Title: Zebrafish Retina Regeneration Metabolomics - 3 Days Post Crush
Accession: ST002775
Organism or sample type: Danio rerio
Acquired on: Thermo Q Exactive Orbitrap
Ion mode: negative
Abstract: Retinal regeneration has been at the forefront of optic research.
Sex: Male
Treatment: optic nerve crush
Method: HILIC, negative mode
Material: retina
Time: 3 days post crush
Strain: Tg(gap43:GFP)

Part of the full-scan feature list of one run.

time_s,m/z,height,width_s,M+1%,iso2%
303,295.205,3.3e5,6,-,-
303,303.120,2.5e5,5,-,-
303,288.910,2.2e5,7,-,-
303,371.191,2.1e5,6,-,-
303,288.995,2.0e5,14,26,-
303,391.160,1.9e5,6,-,-
303,300.114,1.7e5,6,-,-
303,274.143,1.6e5,7,-,-
303,134.894,1.6e5,7,-,-
303,300.107,1.6e5,5,-,-
303,366.117,1.3e5,6,-,-
303,376.101,1.2e5,6,-,-
303,237.871,1.2e5,8,-,-
303,236.033,1.2e5,6,-,-
303,311.179,1.1e5,5,-,-
303,453.195,1.0e5,5,-,-
303,233.979,1.0e5,16,-,-
303,234.872,9.8e4,9,-,-
303,234.922,9.8e4,28,-,-
303,289.024,8.8e4,6,-,-
303,233.095,8.0e4,7,-,-
303,472.165,7.7e4,5,-,-
303,471.167,7.7e4,5,-,-
303,242.873,7.5e4,6,-,-
303,134.100,7.3e4,9,-,-
303,96.975,7.3e4,12,-,-
303,466.258,6.9e4,5,-,-
303,234.092,6.8e4,4,-,-
304,313.068,2.7e5,8,-,-
304,314.066,1.3e5,7,-,-
304,187.038,1.2e5,6,-,-
304,184.023,1.0e5,4,-,-
304,217.107,1.0e5,6,-,-
304,364.890,9.7e4,5,-,-
304,377.208,8.3e4,4,-,-
304,231.092,8.1e4,7,-,-
304,236.871,6.9e4,9,-,-
305,151.061,6.6e5,6,-,-
305,196.047,2.9e5,4,-,-
305,156.066,2.0e5,4,-,-
305,330.929,1.7e5,4,-,-
305,248.043,1.2e5,10,-,-
305,286.001,1.1e5,10,-,-
305,315.070,9.3e4,6,-,-
305,192.955,8.9e4,17,-,-
305,137.035,8.5e4,76,-,-
305,144.066,8.2e4,16,-,-
305,196.028,7.3e4,5,-,-
306,115.039,1.3e6,36,-,-
306,78.985,1.2e6,5,-,-
306,252.952,1.1e6,5,-,-
306,89.021,2.8e5,7,-,-
306,241.093,1.8e5,4,-,-
306,136.110,1.3e5,8,-,-
306,422.195,1.1e5,4,-,-
306,289.993,6.7e4,12,-,-
307,400.213,1.4e6,4,13,-
307,130.050,1.2e6,4,6,-
307,381.034,1.0e6,5,-,-
307,189.040,4.7e5,5,-,-
307,173.009,4.7e5,31,-,-
307,248.122,4.1e5,13,-,-
307,257.984,3.9e5,8,-,-
307,310.115,3.3e5,16,-,-
307,233.087,2.6e5,4,-,-
307,201.124,2.3e5,6,-,-
307,324.108,2.0e5,7,-,-
307,419.175,1.5e5,8,-,-
307,251.098,1.3e5,3,-,-
307,147.067,1.2e5,4,-,-
307,264.096,1.1e5,8,-,-
307,343.079,1.1e5,15,-,-
307,88.039,1.1e5,26,-,-
307,136.102,8.7e4,8,-,-
308,129.055,6.6e5,69,-,-
308,188.949,4.7e5,4,-,-
308,281.052,4.6e5,18,-,-
308,129.018,4.0e5,4,-,-
308,420.173,1.7e5,8,-,-
308,276.037,1.1e5,20,-,-
308,354.119,1.0e5,5,-,-
309,115.020,2.8e5,16,-,-
309,186.045,2.6e5,4,-,-
309,231.135,2.4e5,9,-,-
309,283.057,8.3e4,8,-,-
309,284.055,8.3e4,10,-,-
309,199.134,8.0e4,90,-,-
311,282.060,2.4e5,12,-,-
312,89.022,1.2e6,15,-,-
312,221.012,1.1e6,12,5,-
312,235.954,8.8e5,16,-,-
312,188.949,8.3e5,4,-,-
312,99.925,3.5e5,14,-,-
312,135.026,3.2e5,10,-,-
312,244.969,2.3e5,16,-,-
312,177.957,1.9e5,18,-,-
312,288.910,1.7e5,14,-,-
312,241.974,1.6e5,13,-,-
312,372.091,1.6e5,10,-,-
312,144.959,1.3e5,15,-,-
